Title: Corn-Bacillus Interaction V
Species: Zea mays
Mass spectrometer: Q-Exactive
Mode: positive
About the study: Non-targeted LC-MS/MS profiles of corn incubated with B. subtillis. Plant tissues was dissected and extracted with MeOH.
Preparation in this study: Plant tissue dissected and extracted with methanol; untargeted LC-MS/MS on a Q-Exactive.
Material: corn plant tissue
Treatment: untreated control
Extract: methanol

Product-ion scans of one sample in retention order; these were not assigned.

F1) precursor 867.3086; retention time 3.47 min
398.133;28
397.129;100
337.107;15
209.084;13
207.066;16
181.050;51
177.055;28
167.070;63
162.055;15
147.044;13

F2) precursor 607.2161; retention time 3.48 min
607.214;100
411.139;11
410.333;4
410.134;35
395.112;6
364.320;5
177.055;5
147.046;4
132.102;9
86.097;13

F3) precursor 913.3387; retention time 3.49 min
913.338;35
464.188;26
463.184;100
287.136;21
256.095;8
242.078;17
177.055;9
162.057;8
147.044;17
106.026;9

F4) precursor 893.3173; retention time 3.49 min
893.319;51
213.130;19
207.066;19
205.047;100
178.061;10
177.055;53
162.055;23
147.046;14
146.062;16
145.030;14

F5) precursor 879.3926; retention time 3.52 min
615.236;9
440.189;8
439.186;25
323.092;21
178.058;13
177.055;100
162.057;8
145.029;26
127.039;8
109.028;8

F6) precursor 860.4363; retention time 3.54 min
843.424;29
842.422;40
468.249;35
234.112;63
213.128;94
205.047;23
177.055;100
147.044;61
145.029;23
109.029;34

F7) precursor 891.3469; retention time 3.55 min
413.124;10
387.144;11
381.134;14
291.134;12
205.048;27
181.050;42
178.058;12
177.055;100
167.071;15
145.029;20

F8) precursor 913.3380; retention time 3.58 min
913.340;49
464.189;27
463.184;100
287.137;28
242.083;21
207.069;12
177.055;21
162.055;14
147.044;19
146.062;9

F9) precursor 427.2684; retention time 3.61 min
427.267;100
385.906;2
336.893;2
232.931;4
177.057;9
155.072;2
147.046;13
145.030;4
119.050;2
86.097;3

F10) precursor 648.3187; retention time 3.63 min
501.263;34
425.119;33
424.113;100
409.098;15
293.216;25
231.063;40
219.067;15
217.048;33
215.068;23
177.055;21

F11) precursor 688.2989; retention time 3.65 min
575.513;20
225.080;18
207.068;22
192.077;17
191.071;100
181.050;94
177.057;34
167.073;34
147.046;25
131.051;18

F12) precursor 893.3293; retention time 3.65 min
893.316;20
440.148;6
439.143;5
213.131;8
206.051;32
205.047;100
177.055;30
162.057;8
147.046;6
145.030;6
